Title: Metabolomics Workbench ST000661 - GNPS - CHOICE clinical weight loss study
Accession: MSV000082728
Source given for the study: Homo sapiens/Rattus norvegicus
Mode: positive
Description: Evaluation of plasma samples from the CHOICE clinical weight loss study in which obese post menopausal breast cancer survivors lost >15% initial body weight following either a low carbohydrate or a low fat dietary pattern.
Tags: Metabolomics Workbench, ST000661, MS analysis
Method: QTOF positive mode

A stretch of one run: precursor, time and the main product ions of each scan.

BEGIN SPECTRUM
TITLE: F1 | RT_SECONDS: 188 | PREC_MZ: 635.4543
635.458, 100; 355.215, 28
501.222, 2; 373.222, 1
59.065, 1; 195.041, 1
END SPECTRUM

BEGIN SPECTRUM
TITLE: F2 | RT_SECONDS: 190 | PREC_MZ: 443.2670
309.211, 100; 443.267, 87
323.226, 15; 383.249, 14
327.221, 7; 365.234, 1
383.281, 1
END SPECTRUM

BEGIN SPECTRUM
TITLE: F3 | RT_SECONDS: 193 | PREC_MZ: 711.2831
427.012, 100; 711.284, 79
324.907, 11; 445.025, 9
232.983, 5; 309.207, 3
367.285, 2; 327.215, 2
END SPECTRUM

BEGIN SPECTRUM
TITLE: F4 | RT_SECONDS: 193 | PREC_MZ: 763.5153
763.514, 100; 727.542, 39
653.498, 18; 309.213, 17
635.489, 13; 401.258, 11
383.245, 9; 419.223, 9
327.222, 4; 475.319, 2
419.241, 2; 475.295, 2
569.292, 2; 761.087, 2
722.430, 1; 621.354, 1
704.389, 1; 580.392, 1
END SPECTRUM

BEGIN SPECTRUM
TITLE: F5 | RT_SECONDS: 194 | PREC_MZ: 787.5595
787.559, 100; 443.268, 81
727.541, 28; 309.210, 22
635.498, 11; 653.504, 9
383.250, 9; 401.258, 5
184.075, 2; 327.218, 2
785.023, 2; 727.311, 1
503.198, 1; 705.485, 1
END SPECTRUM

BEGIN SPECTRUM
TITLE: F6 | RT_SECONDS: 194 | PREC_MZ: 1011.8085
1011.811, 100; 667.518, 93
727.539, 11; 309.212, 5
635.497, 2; 383.243, 2
653.496, 2; 401.260, 2
665.424, 2
END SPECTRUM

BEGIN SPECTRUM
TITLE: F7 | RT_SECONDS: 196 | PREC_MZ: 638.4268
638.429, 100; 518.259, 20
59.064, 19; 517.250, 12
582.254, 8; 578.273, 6
537.219, 3; 337.030, 1
END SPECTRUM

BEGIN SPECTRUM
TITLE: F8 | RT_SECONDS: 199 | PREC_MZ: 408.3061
221.174, 100; 250.178, 95
408.310, 58; 307.250, 57
195.037, 47; 362.300, 34
266.173, 30; 81.020, 19
214.154, 19; 220.167, 12
206.153, 9; 192.138, 8
178.119, 8; 150.091, 6
250.200, 6; 164.102, 4
149.024, 4; 116.975, 4
248.164, 4; 127.088, 3
249.166, 2; 94.030, 1
END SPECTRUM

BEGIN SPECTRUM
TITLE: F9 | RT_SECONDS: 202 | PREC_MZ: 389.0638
195.036, 100; 116.969, 34
371.055, 16; 389.064, 6
134.979, 4; 152.989, 3
329.005, 2
END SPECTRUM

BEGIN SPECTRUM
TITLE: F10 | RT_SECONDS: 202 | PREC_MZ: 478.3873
478.386, 100; 442.371, 35
460.376, 33; 414.372, 9
195.036, 9; 450.212, 8
140.073, 7; 460.187, 5
116.966, 5; 424.376, 4
176.076, 4; 161.088, 4
424.358, 2; 116.979, 2
164.066, 1
END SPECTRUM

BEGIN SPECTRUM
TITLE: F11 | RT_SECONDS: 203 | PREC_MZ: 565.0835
371.054, 100; 195.036, 23
329.006, 14; 565.079, 7
310.997, 5; 268.949, 3
116.968, 3; 353.045, 2
295.000, 1; 370.983, 1
END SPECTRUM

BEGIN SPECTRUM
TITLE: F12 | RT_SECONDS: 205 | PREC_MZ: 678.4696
678.476, 100; 184.073, 32
END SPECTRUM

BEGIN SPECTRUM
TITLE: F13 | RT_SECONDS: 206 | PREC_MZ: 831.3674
831.366, 100; 195.037, 28
637.344, 17; 619.015, 15
116.969, 6; 813.025, 4
828.724, 3; 813.060, 3
134.978, 2; 442.985, 1
END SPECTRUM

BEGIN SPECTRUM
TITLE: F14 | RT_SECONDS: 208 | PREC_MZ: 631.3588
219.177, 100; 631.358, 97
195.032, 21; 163.111, 6
219.198, 5; 116.970, 4
END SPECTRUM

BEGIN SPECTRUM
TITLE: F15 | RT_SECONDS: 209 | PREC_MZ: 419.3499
419.355, 100; 153.058, 13
195.036, 7; 154.061, 4
314.985, 3; 71.089, 3
153.050, 2; 149.030, 2
337.250, 2
END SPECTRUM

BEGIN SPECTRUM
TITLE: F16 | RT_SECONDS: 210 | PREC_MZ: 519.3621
519.367, 100; 459.349, 36
458.332, 8; 501.364, 6
459.317, 2
END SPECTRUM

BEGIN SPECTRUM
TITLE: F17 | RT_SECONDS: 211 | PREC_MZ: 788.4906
788.491, 100; 184.073, 59
770.530, 24; 786.064, 12
59.067, 8; 605.463, 6
195.039, 4; 86.098, 3
785.985, 2
END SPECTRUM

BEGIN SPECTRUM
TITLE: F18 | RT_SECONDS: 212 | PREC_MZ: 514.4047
451.418, 100; 335.323, 43
497.418, 17; 454.261, 17
195.033, 15; 317.327, 14
81.071, 5; 195.050, 4
191.178, 4; 123.116, 3
END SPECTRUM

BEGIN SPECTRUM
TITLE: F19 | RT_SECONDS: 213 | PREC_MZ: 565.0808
371.055, 100; 195.036, 26
329.008, 15; 565.084, 11
310.998, 6; 268.950, 4
116.968, 3; 353.042, 3
295.003, 2
END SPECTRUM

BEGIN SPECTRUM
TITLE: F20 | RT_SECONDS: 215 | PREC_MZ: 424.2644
424.270, 100; 323.230, 63
232.980, 13
END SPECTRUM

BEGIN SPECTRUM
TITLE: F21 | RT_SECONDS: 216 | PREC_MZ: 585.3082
195.035, 100; 116.970, 16
585.304, 9; 524.974, 7
525.322, 5; 391.089, 4
373.069, 3; 481.018, 3
199.145, 3; 348.965, 2
253.088, 2; 583.573, 1
134.980, 1; 354.251, 1
END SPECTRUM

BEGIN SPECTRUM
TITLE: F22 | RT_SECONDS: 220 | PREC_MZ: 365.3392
109.100, 100; 195.038, 44
81.071, 25
END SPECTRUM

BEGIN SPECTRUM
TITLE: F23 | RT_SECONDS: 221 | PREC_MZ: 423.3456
423.346, 100; 195.037, 12
215.016, 3
END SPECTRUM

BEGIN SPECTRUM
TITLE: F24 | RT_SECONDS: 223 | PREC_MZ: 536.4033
536.404, 100; 478.386, 10
478.192, 6; 181.024, 5
341.017, 3; 240.100, 1
59.063, 1; 104.105, 1
END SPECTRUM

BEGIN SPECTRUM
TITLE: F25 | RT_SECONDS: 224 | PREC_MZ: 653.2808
653.282, 100; 597.211, 20
597.234, 6; 195.034, 3
329.094, 3; 541.155, 3
99.027, 1
END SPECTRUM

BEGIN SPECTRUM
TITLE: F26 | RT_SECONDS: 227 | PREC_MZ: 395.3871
201.044, 100; 395.388, 89
232.986, 37; 195.033, 31
233.988, 19; 377.265, 19
293.006, 18; 140.988, 13
335.210, 11; 294.002, 10
335.339, 9; 109.100, 9
149.044, 7; 201.073, 7
335.046, 7; 69.073, 7
289.288, 6; 98.940, 6
137.132, 6; 123.121, 5
127.087, 5; 163.151, 5
END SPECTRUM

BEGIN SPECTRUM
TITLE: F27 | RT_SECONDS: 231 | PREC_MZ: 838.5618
838.555, 100; 820.550, 13
184.073, 11; 700.455, 2
835.905, 1; 779.496, 1
END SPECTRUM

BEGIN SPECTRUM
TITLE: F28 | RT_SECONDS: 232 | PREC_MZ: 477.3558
435.167, 100; 183.043, 45
229.001, 36; 165.034, 22
379.104, 21; 349.212, 14
477.354, 9; 147.020, 9
195.032, 8; 59.064, 6
135.018, 2
END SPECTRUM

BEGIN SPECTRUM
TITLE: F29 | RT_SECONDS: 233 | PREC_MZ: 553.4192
553.417, 100; 471.474, 14
59.063, 10; 59.073, 5
END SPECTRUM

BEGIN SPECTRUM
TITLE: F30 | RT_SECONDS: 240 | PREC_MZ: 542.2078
542.201, 100; 294.089, 25
486.143, 12; 378.172, 3
END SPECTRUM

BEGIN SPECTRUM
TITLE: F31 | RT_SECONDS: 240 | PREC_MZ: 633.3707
195.035, 100; 633.370, 33
116.967, 7; 498.163, 3
134.980, 2; 195.082, 1
END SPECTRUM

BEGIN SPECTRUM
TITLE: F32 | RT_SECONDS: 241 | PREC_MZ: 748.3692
748.372, 100; 542.203, 11
486.143, 8; 184.072, 4
378.183, 3; 322.125, 3
496.163, 2; 135.019, 2
323.172, 2; 294.091, 1
215.081, 1; 512.206, 1
478.227, 1; 190.027, 1
238.022, 1
END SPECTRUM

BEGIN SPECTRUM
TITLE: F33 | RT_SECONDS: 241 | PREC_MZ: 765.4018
748.373, 100; 542.214, 26
765.405, 22; 748.407, 8
705.294, 6; 378.172, 5
378.191, 5; 512.193, 4
340.133, 1
END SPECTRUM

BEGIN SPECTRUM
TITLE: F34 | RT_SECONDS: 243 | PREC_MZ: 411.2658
217.019, 100; 411.264, 56
355.203, 29; 175.015, 22
231.079, 19; 287.139, 4
125.133, 2
END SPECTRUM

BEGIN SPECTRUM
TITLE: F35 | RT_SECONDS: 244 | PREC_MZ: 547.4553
530.427, 100; 547.459, 12
512.426, 8; 530.485, 7
530.460, 2; 317.134, 2
292.202, 2; 491.247, 1
END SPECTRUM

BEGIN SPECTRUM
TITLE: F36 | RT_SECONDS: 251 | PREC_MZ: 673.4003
195.035, 100; 673.408, 45
116.967, 9; 613.411, 9
158.995, 2
END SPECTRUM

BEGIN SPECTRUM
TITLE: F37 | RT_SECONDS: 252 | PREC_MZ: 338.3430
338.342, 100; 256.267, 55
195.041, 25; 237.147, 18
196.068, 17; 101.109, 9
256.287, 8; 116.969, 6
84.081, 5; 59.063, 5
END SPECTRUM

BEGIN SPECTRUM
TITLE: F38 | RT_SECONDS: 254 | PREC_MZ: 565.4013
371.054, 100; 195.036, 25
329.007, 13; 565.404, 10
116.969, 5; 310.997, 4
295.001, 3; 353.043, 3
268.950, 3; 184.853, 2
257.191, 1; 199.152, 1
159.016, 1; 211.145, 1
374.268, 1; 369.884, 1
END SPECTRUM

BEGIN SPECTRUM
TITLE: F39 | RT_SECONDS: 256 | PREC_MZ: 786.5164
786.519, 100; 59.064, 10
184.073, 10; 768.564, 2
726.168, 1; 726.266, 1
555.735, 1; 208.002, 1
726.390, 1
END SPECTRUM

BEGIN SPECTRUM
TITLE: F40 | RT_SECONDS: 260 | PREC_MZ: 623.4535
623.454, 100; 59.069, 16
563.337, 10; 59.059, 5
429.360, 4
END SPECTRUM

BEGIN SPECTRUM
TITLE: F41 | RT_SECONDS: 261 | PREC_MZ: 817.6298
817.637, 100; 184.073, 53
757.439, 7; 185.072, 7
759.586, 5; 184.095, 3
814.962, 2; 669.534, 2
END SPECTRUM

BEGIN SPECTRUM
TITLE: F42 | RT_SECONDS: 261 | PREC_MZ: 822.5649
822.560, 100; 804.552, 60
184.073, 26; 819.927, 4
804.610, 2; 805.593, 2
819.996, 2; 763.479, 2
185.071, 1; 806.374, 1
804.490, 1; 802.003, 1
639.501, 1
END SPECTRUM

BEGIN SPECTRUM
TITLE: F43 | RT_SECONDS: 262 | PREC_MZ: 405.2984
195.036, 100; 405.301, 47
149.028, 28; 116.969, 25
323.225, 21; 71.089, 18
275.163, 9; 114.952, 9
127.150, 7; 211.153, 7
387.049, 5; 257.036, 4
241.015, 4; 85.103, 4
57.072, 4; 261.151, 3
194.897, 2; 134.991, 2
113.130, 2; 303.920, 2
211.038, 1; 57.077, 1
END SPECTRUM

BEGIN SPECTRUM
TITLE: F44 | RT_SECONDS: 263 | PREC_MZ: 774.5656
774.560, 100; 756.551, 58
184.073, 26; 754.149, 2
185.077, 2; 277.181, 1
703.538, 1; 496.331, 1
772.119, 1; 186.080, 1
125.000, 1
END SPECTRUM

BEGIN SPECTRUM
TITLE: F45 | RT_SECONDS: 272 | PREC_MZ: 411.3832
217.018, 100; 109.103, 79
411.383, 67; 127.114, 15
393.374, 13; 67.057, 9
267.268, 4; 57.074, 3
81.072, 3; 149.023, 3
150.029, 2
END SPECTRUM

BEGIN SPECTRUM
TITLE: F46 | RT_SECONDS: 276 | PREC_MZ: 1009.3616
1009.357, 100; 897.235, 28
953.295, 19; 481.080, 2
896.242, 2; 952.289, 1
1006.163, 1
END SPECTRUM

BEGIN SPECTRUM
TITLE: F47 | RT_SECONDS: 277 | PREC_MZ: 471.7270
271.248, 100; 270.243, 70
271.275, 27; 453.376, 24
289.262, 10; 227.197, 9
453.429, 9; 289.247, 7
144.084, 2
END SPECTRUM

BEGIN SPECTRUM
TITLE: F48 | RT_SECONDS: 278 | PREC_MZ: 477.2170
417.159, 100; 335.178, 55
361.097, 36; 279.114, 33
305.035, 17; 215.143, 14
271.208, 11; 243.173, 10
223.052, 8; 281.129, 5
241.062, 3; 193.041, 3
159.083, 3; 417.014, 3
213.163, 2; 147.019, 2
205.041, 2; 287.041, 2
57.079, 2; 279.151, 2
147.127, 2; 323.050, 1
END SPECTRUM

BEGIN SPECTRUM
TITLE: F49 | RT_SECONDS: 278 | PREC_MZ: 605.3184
605.314, 100; 217.019, 49
411.044, 48; 549.115, 14
399.146, 7; 481.085, 6
587.067, 5; 269.139, 4
484.954, 3; 225.075, 2
269.128, 2
END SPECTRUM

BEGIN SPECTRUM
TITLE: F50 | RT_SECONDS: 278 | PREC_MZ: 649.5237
649.524, 100; 184.073, 67
397.327, 24; 283.107, 4
END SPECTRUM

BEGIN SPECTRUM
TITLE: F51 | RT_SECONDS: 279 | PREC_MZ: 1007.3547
1007.356, 100; 895.226, 34
947.133, 4
END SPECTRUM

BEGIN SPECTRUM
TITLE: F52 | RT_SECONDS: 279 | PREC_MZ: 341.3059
152.061, 100; 171.086, 42
85.076, 30
END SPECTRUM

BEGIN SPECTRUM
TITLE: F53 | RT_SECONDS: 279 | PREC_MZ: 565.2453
565.248, 100; 509.186, 63
371.054, 33; 223.052, 16
453.122, 16; 279.116, 12
335.177, 9; 195.036, 9
397.058, 5; 271.206, 5
329.007, 5; 215.142, 4
297.123, 2; 241.063, 2
268.952, 2; 353.044, 2
243.173, 1; 310.998, 1
116.968, 1; 141.069, 1
175.014, 1; 213.167, 1
END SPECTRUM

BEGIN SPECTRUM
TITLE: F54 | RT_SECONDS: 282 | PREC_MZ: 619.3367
431.138, 100; 509.188, 84
453.120, 32; 565.257, 26
474.329, 16
END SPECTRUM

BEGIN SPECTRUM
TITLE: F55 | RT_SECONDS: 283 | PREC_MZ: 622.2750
510.190, 100; 566.252, 71
509.186, 41; 454.127, 29
223.052, 22; 453.123, 19
279.115, 17; 336.182, 17
565.249, 15; 280.118, 14
335.178, 14; 272.210, 12
224.056, 12; 434.159, 10
271.206, 10; 433.155, 8
620.350, 6; 215.143, 5
398.064, 5; 397.061, 5
216.147, 4; 241.062, 3
END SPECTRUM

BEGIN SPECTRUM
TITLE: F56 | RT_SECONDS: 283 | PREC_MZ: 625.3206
625.320, 100; 565.247, 71
509.186, 29; 223.053, 14
513.198, 12; 569.260, 11
512.192, 11; 453.122, 10
622.310, 9; 279.114, 9
510.186, 8; 454.125, 7
335.178, 6; 434.157, 5
224.054, 4; 568.252, 4
338.180, 4; 280.120, 4
456.133, 3; 511.195, 3
215.141, 3; 622.336, 3
END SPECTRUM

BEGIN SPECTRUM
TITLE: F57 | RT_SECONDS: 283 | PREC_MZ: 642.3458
625.322, 100; 512.194, 13
624.320, 12; 513.206, 11
569.263, 11; 642.342, 8
568.258, 7; 456.139, 6
457.133, 5; 273.214, 4
511.191, 4; 623.341, 3
338.188, 3; 217.146, 2
337.187, 2; 225.059, 2
282.123, 2; 272.206, 2
299.134, 2; 280.121, 2
627.513, 2; 336.183, 1
END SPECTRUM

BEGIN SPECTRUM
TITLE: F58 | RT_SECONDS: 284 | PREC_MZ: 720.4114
720.414, 100; 621.310, 14
100.113, 11; 184.074, 10
660.258, 6; 368.106, 4
660.279, 2; 718.011, 2
622.217, 2; 83.088, 2
565.255, 2; 185.076, 1
451.172, 1; 717.984, 1
718.216, 1; 370.239, 1
END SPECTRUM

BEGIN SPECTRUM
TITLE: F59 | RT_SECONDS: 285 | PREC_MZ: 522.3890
522.391, 100; 350.378, 35
368.390, 17; 504.388, 12
448.357, 5; 445.124, 5
341.021, 3; 184.073, 2
504.365, 2; 479.346, 2
448.392, 1; 84.082, 1
512.850, 1; 448.371, 1
195.038, 1; 104.111, 1
350.416, 1; 155.014, 1
END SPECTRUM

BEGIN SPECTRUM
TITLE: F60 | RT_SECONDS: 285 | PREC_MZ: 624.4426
512.193, 100; 568.257, 84
511.191, 62; 567.253, 26
455.130, 22; 456.133, 21
510.186, 15; 280.118, 13
224.056, 12; 337.183, 12
223.052, 12; 281.122, 10
336.181, 10; 272.209, 8
279.115, 8; 225.059, 8
435.161, 7; 454.129, 7
436.163, 7; 273.213, 7
622.347, 7; 338.186, 7
END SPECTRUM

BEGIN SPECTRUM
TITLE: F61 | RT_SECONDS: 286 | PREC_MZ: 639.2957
622.315, 100; 510.190, 23
566.252, 19; 509.186, 9
621.311, 6; 454.127, 5
565.249, 4; 453.124, 3
223.053, 3; 279.115, 3
336.182, 3; 335.179, 3
280.119, 2; 272.210, 2
224.056, 2; 271.207, 2
620.345, 1
END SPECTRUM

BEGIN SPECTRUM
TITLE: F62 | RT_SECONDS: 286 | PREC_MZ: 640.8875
623.317, 100; 567.255, 14
511.189, 13; 510.190, 11
624.325, 6; 454.129, 5
622.314, 5; 223.054, 4
509.182, 4; 566.243, 4
224.058, 3; 599.419, 2
337.185, 2; 280.116, 2
335.176, 2; 455.135, 2
279.116, 2; 336.180, 2
622.328, 2; 272.204, 2
271.202, 2; 512.189, 1
END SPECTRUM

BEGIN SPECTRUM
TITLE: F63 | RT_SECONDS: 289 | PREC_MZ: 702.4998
702.508, 100; 184.074, 31
355.071, 14; 371.102, 14
429.090, 11; 445.120, 10
341.018, 6; 267.000, 4
281.053, 4; 223.064, 4
297.083, 3; 667.175, 3
643.292, 2; 644.297, 1
651.164, 1; 207.033, 1
519.143, 1; 700.286, 1
315.092, 1; 125.000, 1
185.078, 1
END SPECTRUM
